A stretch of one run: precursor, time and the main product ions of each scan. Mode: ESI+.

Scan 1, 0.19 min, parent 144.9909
84.9587 100
98.9871 8
102.9699 13
116.9919 5
125.9833 11
127.9723 4
128.0150 3

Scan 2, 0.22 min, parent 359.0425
80.9471 2
90.9808 4
96.8992 3
96.9192 7
98.9151 3
112.8976 4
146.0163 3
174.0166 3
199.9895 6
204.0217 3
220.9003 3
232.8951 6
232.9382 3
240.9586 3
241.9527 3
269.0442 14
270.0510 5
271.0584 4
283.0271 3
287.0544 9
288.9101 3
301.0403 4
313.0537 3
315.0512 9
324.0216 3
341.0267 3
343.0960 3
359.0423 100

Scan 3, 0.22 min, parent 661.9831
96.9205 38
98.9182 28
112.8952 65
114.8915 23
191.0704 18
196.8658 19
203.0509 100
204.0558 30
206.8951 15
219.0207 15
222.8694 25
231.0317 16
234.8811 17
306.9904 15
353.0321 15
403.0199 25
418.9808 26
419.9790 15
420.9781 22
460.9365 16
476.9386 35
480.7145 18
524.6915 17
534.8865 27
536.8976 21
588.6243 14
632.8265 17
659.9866 79

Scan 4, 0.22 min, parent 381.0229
80.9474 17
82.9437 6
134.0155 3
138.9028 4
160.0304 3
164.9283 7
196.8691 8
198.8639 7
199.9893 3
200.9028 3
201.9577 3
202.9851 3
203.0516 100
204.0401 3
206.8931 11
207.0122 7
216.8903 3
219.9881 3
232.9118 3
254.8215 5
260.9273 3
262.9243 4
264.8513 4
264.9770 3
266.8555 3
341.9655 2
342.8984 3
381.0278 28

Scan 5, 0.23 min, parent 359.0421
80.9458 1
96.9190 2
112.8928 2
130.9939 1
153.9833 1
158.9280 1
160.0307 1
164.0276 1
178.0546 1
180.0102 1
180.8989 1
189.0571 1
199.9896 5
204.0233 6
226.0037 3
241.0185 2
244.0197 1
255.0100 2
258.0476 2
269.0475 17
270.0466 2
283.0229 3
287.0568 5
301.0362 12
313.0368 2
315.0438 2
323.0278 2
359.0405 100

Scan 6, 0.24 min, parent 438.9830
80.9469 41
82.9447 18
96.9194 9
142.9558 5
150.0132 5
187.7712 6
191.0357 5
198.8605 20
203.0455 4
207.0141 9
207.9568 5
209.0124 5
225.0243 5
243.0455 4
254.8196 11
256.8219 27
258.8238 5
261.0419 11
261.2811 6
263.0114 10
283.0331 6
304.8448 5
324.1072 5
381.0275 22
399.0048 8
402.9460 9
403.0059 100
404.0106 11

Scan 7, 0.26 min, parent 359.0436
132.0026 2
134.0173 7
142.9467 1
169.0877 1
175.0507 1
179.9599 1
180.9887 1
182.9618 1
191.0390 1
199.9885 5
201.0593 3
204.0850 2
228.0243 1
241.0112 1
244.9873 1
255.0281 4
257.0494 3
269.0489 24
270.0504 2
271.0577 2
272.0383 1
280.1048 1
287.0549 4
299.0089 1
301.0348 11
312.0125 1
315.0457 3
359.0419 100

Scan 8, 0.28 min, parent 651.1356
203.0515 4
269.0448 5
315.0789 100
316.0854 12
317.0877 3
337.0619 3
359.0421 62
360.0442 8
361.0489 3
403.0110 7
438.9837 3
651.1308 21

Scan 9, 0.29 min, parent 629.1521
315.0787 11
316.0838 2
337.0607 100
338.0636 15
339.0636 4
629.1564 6

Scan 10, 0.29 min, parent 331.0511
114.0194 3
134.9804 3
135.0019 3
156.0321 5
171.9914 3
179.0462 5
181.0617 3
192.0486 6
195.0411 4
197.0542 4
198.8987 4
200.0322 3
203.0517 9
207.0428 4
213.0561 3
217.9222 3
223.0370 2
225.0604 4
231.0568 3
243.0657 8
261.0756 6
269.0414 4
270.0458 3
287.0552 23
294.9374 3
305.0623 18
306.0645 5
331.0518 100

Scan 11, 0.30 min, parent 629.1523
315.0793 14
316.0833 2
337.0615 100
338.0641 11
339.0669 3
629.1535 11

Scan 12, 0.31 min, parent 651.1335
257.0694 2
315.0796 100
316.0811 11
337.0525 3
359.0434 44
360.0487 6
361.0450 2
651.1298 35

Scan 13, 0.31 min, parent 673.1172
130.0502 3
182.0396 3
205.0266 3
255.9910 3
293.0958 7
293.3238 3
315.0793 61
316.0808 9
317.0967 5
331.0481 4
333.0534 3
337.0595 46
338.0608 10
339.9762 4
357.9662 3
359.0433 11
375.0094 6
376.9956 3
381.0294 50
382.0256 4
403.0110 5
461.9657 3
470.9287 3
477.9268 3
492.9440 3
494.9806 3
671.0775 5
673.1124 100

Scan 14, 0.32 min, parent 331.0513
114.0664 2
142.0135 2
150.0580 4
165.0187 2
173.0574 2
180.0379 2
181.0333 3
199.0692 2
200.9404 2
201.0374 2
206.7823 2
215.0697 2
225.0562 7
227.0343 2
229.0443 2
243.0677 4
251.0327 4
261.0179 3
261.0651 2
261.0826 2
269.0451 4
279.0885 3
284.0559 2
287.0577 16
288.0644 2
298.3223 2
305.0648 12
331.0541 100

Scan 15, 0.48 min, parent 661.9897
132.9856 11
161.0098 8
203.0470 17
315.0831 31
332.9579 13
361.0014 14
369.0107 10
371.0070 7
393.0689 8
430.8831 10
447.0623 6
448.6767 6
478.9558 9
494.9876 10
531.9072 11
535.0463 11
548.7993 12
554.8948 8
590.9540 13
622.0292 38
658.8668 6
659.9828 100
661.9968 7

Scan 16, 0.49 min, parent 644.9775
203.0505 56
205.0591 82
248.1074 79
263.0428 51
278.9922 49
293.0950 79
315.0681 100
353.0334 49
354.0222 69
371.0005 79
412.9672 67
502.9927 85
525.0629 56
529.0557 62
557.0852 72
596.8781 49
609.8057 69
614.5826 74
634.7676 59

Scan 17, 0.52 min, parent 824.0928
156.0800 6
168.1972 8
191.0704 5
203.0493 27
204.0326 6
315.0822 17
337.0522 5
445.0227 5
460.9669 5
554.0353 5
554.4868 5
567.7909 5
584.9426 6
630.0179 7
639.9040 6
644.0107 100
645.0045 29
651.1648 5
670.7616 7
684.9751 8
714.3028 6
722.9517 5
723.3994 6
727.0269 7
742.8187 5
752.9498 5
757.3441 5
768.7830 5

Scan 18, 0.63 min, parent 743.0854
122.0535 25
210.0560 14
323.2362 8
359.0433 9
382.0232 10
486.9435 5
510.0869 7
514.9536 10
532.0001 6
563.7844 6
579.8898 8
601.0985 5
619.0111 5
638.7093 10
644.0070 100
645.0124 19
645.0593 6
646.2016 5
657.5199 9
675.9312 7
684.9905 10
705.9813 7
739.9653 5

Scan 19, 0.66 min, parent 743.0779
122.0576 36
188.0643 9
211.0509 5
373.9749 5
434.9898 5
454.0117 8
458.9794 6
469.0569 6
497.0331 5
504.5442 6
525.0527 6
554.9699 7
584.9434 8
618.8918 4
644.0078 100
644.8978 4
644.9472 6
645.0112 21
645.1049 6
645.8751 4
646.0125 9
669.8188 4

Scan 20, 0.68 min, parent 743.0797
122.0562 16
210.0455 4
374.8588 7
408.7308 4
495.9164 5
578.1843 6
586.3673 9
602.0343 4
622.0258 4
633.9220 6
643.9403 8
644.0067 100
644.9395 6
645.0121 11
672.2300 6
688.0124 10
726.0137 6
740.9841 4

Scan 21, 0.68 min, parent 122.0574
79.9875 11
122.0568 100

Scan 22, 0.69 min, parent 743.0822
122.0513 8
210.0526 9
211.0933 13
409.9433 9
474.8339 7
517.0350 8
527.9290 5
529.1173 4
576.9304 7
584.9578 9
596.0446 9
602.0255 7
621.8802 8
622.0589 7
630.8683 6
643.9220 5
644.0098 100
644.7077 6
644.8360 7
645.0240 18
646.0153 7
682.9021 5
684.9293 6
722.9847 8

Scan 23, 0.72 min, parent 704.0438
203.9799 4
235.0771 3
403.9049 2
538.0494 4
567.1983 2
610.0596 3
643.9152 4
644.0128 100
645.0117 12
646.0081 7
662.0241 2
685.9673 4

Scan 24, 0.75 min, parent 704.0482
134.9987 2
517.8847 2
585.4127 4
644.0105 100
645.0156 15
646.0148 2
662.9163 2
677.9946 2
686.0066 3

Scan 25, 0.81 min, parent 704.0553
80.9493 4
84.0801 3
352.9126 5
396.8508 3
472.8575 4
482.9227 2
538.9554 3
548.6617 2
580.9167 3
604.9031 3
643.2890 2
643.8953 3
644.0109 100
644.1080 3
644.8810 5
645.0125 17

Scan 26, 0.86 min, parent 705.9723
84.0815 3
336.8951 5
352.9800 4
511.9235 2
519.8882 3
548.9644 3
590.7661 3
590.8452 3
644.0092 100
645.0097 17
645.9922 3
658.5861 3
691.8371 3
705.9703 11

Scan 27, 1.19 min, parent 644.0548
180.9030 100
193.9988 53
338.8869 76
376.9734 74
412.9650 100
466.8185 50
468.3806 66
582.7877 92
601.0438 84
623.0821 45

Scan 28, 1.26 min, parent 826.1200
188.0724 40
190.0829 7
192.0559 6
204.0588 5
205.0961 28
206.1001 6
218.9660 3
312.8598 4
393.9661 5
416.9484 5
426.9335 4
539.9640 3
539.9999 3
541.0221 5
542.0115 4
546.8765 5
580.8022 5
606.0038 6
621.8192 7
621.8947 5
622.0302 100
623.0314 16
624.0300 6
644.0195 8
646.9419 3
734.0372 4
758.8153 5
783.8755 3

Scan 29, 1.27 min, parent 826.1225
188.0690 16
189.0671 3
205.0951 42
206.0959 11
249.0537 3
268.9291 3
327.9588 2
370.0236 4
388.8627 3
441.8609 3
456.2817 3
471.0699 2
482.1024 4
523.0092 3
540.0173 9
558.0236 6
577.9578 3
580.1189 3
621.9325 3
622.0295 100
623.0423 17
623.9861 2
624.0439 6
644.0157 13
687.8782 3
705.0251 3
764.8933 2
785.9391 3

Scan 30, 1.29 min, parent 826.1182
132.9891 3
175.0331 3
188.0701 15
205.0986 26
206.1017 3
249.0585 4
575.8193 2
602.9980 2
622.0298 100
623.0338 12
624.0483 5
644.0146 2
682.3622 3
778.1196 2
783.9461 2

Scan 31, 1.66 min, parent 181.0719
97.9666 6
105.9574 5
124.0479 14
141.9580 10
181.0691 100

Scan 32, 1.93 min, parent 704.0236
80.9460 6
83.0192 3
172.0259 5
207.0433 3
299.9832 7
317.2090 3
464.8201 2
474.7950 5
514.3669 3
534.8187 3
562.7952 2
572.8447 3
580.6736 5
584.9941 4
600.9350 3
602.0234 2
614.7366 4
622.0414 5
644.0136 100
645.0041 23
647.0792 3
680.7325 2
685.9675 3
686.0125 6

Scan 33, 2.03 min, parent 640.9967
286.0706 79
328.8900 88
349.9477 94
393.0255 56
399.0666 68
519.9207 88
519.9838 82
534.8127 97
576.8169 53
580.9004 76
622.0234 47
638.6396 56
639.2681 100

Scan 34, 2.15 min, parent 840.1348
267.1072 13
274.0939 10
304.9728 10
360.8683 9
381.0766 12
467.9722 8
485.0935 10
492.8920 8
518.8130 7
548.9316 10
554.1863 6
606.2983 11
616.5563 9
644.0098 100
644.9780 8
646.0245 8
706.6976 7
762.8455 11
780.9570 6
814.3688 15
834.2727 15
837.4407 7

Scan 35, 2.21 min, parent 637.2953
184.0562 6
186.0577 9
188.9264 10
256.0215 7
258.1830 32
260.1960 8
284.0462 5
329.9529 6
330.1427 7
435.2114 5
486.0510 5
496.8173 6
506.7014 5
568.0457 6
568.7793 7
577.2691 6
578.0254 4
591.4749 13
595.9024 6
610.7145 8
637.2957 100

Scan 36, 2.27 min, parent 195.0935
135.0450 28
137.0566 21
138.0622 28
139.0689 100
153.0042 14
173.9770 35

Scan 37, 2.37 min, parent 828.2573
167.0802 16
206.0813 14
235.1478 18
244.1274 20
253.1404 14
381.2560 14
456.8199 15
464.9128 16
484.7804 19
517.2415 14
640.3483 27
644.0125 20
656.3418 17
674.9635 14
699.3473 15
705.9110 22
714.3955 19
739.6439 15
741.1267 19
769.8836 35
798.1475 24
798.9177 16
807.4764 22
814.6141 15
821.9248 23
824.9101 21
825.5804 18
828.2614 100

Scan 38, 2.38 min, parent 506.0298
80.9483 22
86.0947 35
110.9758 27
132.0799 23
147.0738 24
159.0935 29
199.1841 22
214.9137 24
288.2047 36
295.1837 20
299.1784 20
316.1935 31
344.8760 25
401.2768 30
424.9168 19
431.9145 24
448.7854 20
449.0859 23
449.7627 27
449.9033 37
458.4729 18
459.2490 27
478.9106 33
488.3327 31
489.3314 22
491.2689 22
501.1859 43
506.0267 100

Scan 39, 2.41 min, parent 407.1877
116.0682 31
132.0767 24
159.0900 32
175.1191 47
193.0858 53
213.1001 32
230.8811 31
252.9236 32
268.3029 31
288.1965 100
289.2152 38
290.9814 29
292.9221 32
306.1375 35
315.8338 32
317.1296 44
325.0018 23
344.2152 29
346.8906 32
401.7067 21

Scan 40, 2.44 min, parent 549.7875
110.0709 14
138.0635 5
175.1239 5
199.1792 5
216.0973 9
235.1113 4
288.2008 4
294.0117 7
294.9813 6
296.1438 5
296.1756 3
324.1442 12
348.9695 4
349.9755 3
359.8273 4
367.9318 3
376.9711 4
427.1543 4
444.9084 4
461.9832 3
476.9194 4
488.9767 4
504.9816 5
508.9267 3
540.8068 5
543.2218 3
544.1080 4
549.7896 100

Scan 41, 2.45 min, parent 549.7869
84.0822 7
110.0720 23
111.0733 6
132.9854 7
139.0659 9
159.0926 18
167.0954 7
169.0756 8
175.1195 17
226.9483 6
247.1294 8
259.0399 7
267.1272 7
271.1106 11
296.1406 13
312.9783 6
316.1454 7
324.1400 10
325.1177 8
387.1434 6
398.2090 7
428.1903 8
431.0194 8
453.1831 9
514.0647 9
530.7811 7
537.7604 8
549.7908 100

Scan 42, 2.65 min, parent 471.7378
86.0960 100
87.0986 13
110.0707 10
118.1280 14
132.1029 71
156.0764 9
173.1302 9
245.1790 19
279.1197 11
281.0264 11
283.1232 12
290.9406 11
297.1507 31
306.1238 8
325.1477 14
327.1353 16
332.2183 12
339.0680 12
343.9841 8
350.8588 12
367.1509 9
371.2281 11
393.9417 10
397.1921 13
419.0434 10
446.1739 9
455.3004 15
457.6969 13

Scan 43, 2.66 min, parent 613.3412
157.0969 10
255.1480 10
265.1081 8
272.9784 7
302.1241 7
336.8865 10
356.2203 8
371.2067 7
374.9267 13
378.9871 11
434.9026 6
479.4170 4
505.8356 7
545.2526 11
562.9498 10
564.0776 9
565.2654 5
594.7967 5
610.3187 5
613.3442 100

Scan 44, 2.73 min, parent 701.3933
164.9345 3
216.9236 5
241.1042 3
244.9810 4
302.9698 4
329.1379 3
348.9233 2
422.9294 2
440.0607 3
486.8825 3
502.8927 3
506.7975 2
509.8373 2
528.8091 4
551.9802 3
552.9391 4
577.3412 2
595.4705 4
613.6854 4
634.9615 3
644.0092 100
644.2101 2
645.0244 4
648.8816 3
701.3963 36

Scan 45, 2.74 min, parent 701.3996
83.0231 9
132.9895 8
342.1135 8
396.8120 5
440.7435 8
449.2267 9
477.1357 5
496.9130 5
508.1545 5
530.8257 9
538.1320 8
551.8118 7
556.8139 9
562.0124 6
577.8461 9
582.9448 9
596.9997 10
598.8547 6
599.9115 10
643.8817 6
643.9553 21
644.0096 100
645.0248 17
669.0664 6
701.3984 21

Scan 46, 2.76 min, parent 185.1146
84.9555 8
93.0372 11
144.9920 9
157.0975 11
163.1116 17
163.9353 6
166.0274 8
181.1255 7
181.9129 14
185.1144 100

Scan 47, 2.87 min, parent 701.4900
83.0196 8
204.0837 3
220.0320 3
294.8840 4
299.8208 4
356.1495 3
484.7991 3
498.8242 3
506.8782 3
507.0237 3
527.0594 3
563.9612 3
576.8080 3
576.9749 3
583.8136 4
586.0886 4
597.0613 3
603.0145 3
603.1059 3
629.1262 3
639.2032 3
643.9540 7
644.0060 100
644.9338 4
645.0134 7
669.8229 3
676.2270 4
701.4932 39

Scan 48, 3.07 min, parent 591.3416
203.0564 3
226.0842 3
283.1321 5
298.9000 2
327.1617 2
343.1630 100
344.1723 26
345.1689 8
351.0779 3
418.6602 2
466.2429 7
467.2382 14
468.2511 7
469.2509 10
470.2623 2
514.0230 2
523.6765 3
532.9755 2
550.6731 4
569.3765 3
586.0045 4
588.2890 2
589.3084 3
589.6500 3

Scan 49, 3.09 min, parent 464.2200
90.0638 8
149.1351 6
171.0448 6
178.0908 8
180.1027 6
197.1509 7
232.0858 8
255.0257 5
257.0264 8
269.1211 5
270.9999 8
288.1570 12
297.1213 62
298.1233 8
309.1345 10
326.8795 8
329.0129 11
332.0784 5
368.0323 8
385.1466 6
390.1058 5
412.2802 6
422.9618 6
423.8840 7
434.0403 7
446.1547 6
448.2292 9
464.2185 100

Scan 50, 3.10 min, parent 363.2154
120.0820 9
147.1162 8
162.0999 7
172.1174 14
187.1114 9
189.0919 7
195.9487 9
225.1229 7
230.1209 9
232.0537 7
235.0676 8
247.0911 9
251.1302 8
253.1569 15
267.1772 11
273.1222 8
274.9171 8
285.1751 12
287.1003 9
303.1064 8
309.1816 19
315.2036 7
327.1982 18
337.8506 7
345.0424 9
346.2109 7
361.1298 8
363.2191 100

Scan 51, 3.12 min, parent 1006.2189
147.1113 9
197.0406 10
276.9662 11
383.2697 7
385.0421 8
387.2030 6
408.6927 10
410.9503 7
590.1618 7
592.8350 10
625.2854 13
643.9285 8
644.0084 100
644.5615 7
644.6519 6
644.9018 8
645.0141 8
803.7316 10
803.7841 8
816.9908 6
832.2062 7
869.8533 12
875.0945 13
886.8732 12
890.8494 9
906.9963 6
964.9918 9
973.4933 7

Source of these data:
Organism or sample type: Homo sapiens
Acquired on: maXis
Preparation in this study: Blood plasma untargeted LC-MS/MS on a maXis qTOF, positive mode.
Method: LC-MS/MS positive mode maXis
Clinical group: after antibiotics
Treatment: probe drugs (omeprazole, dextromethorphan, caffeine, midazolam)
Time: 480 min after dosing
Material: blood plasma
Title: INN - Drug Metabolism Blood
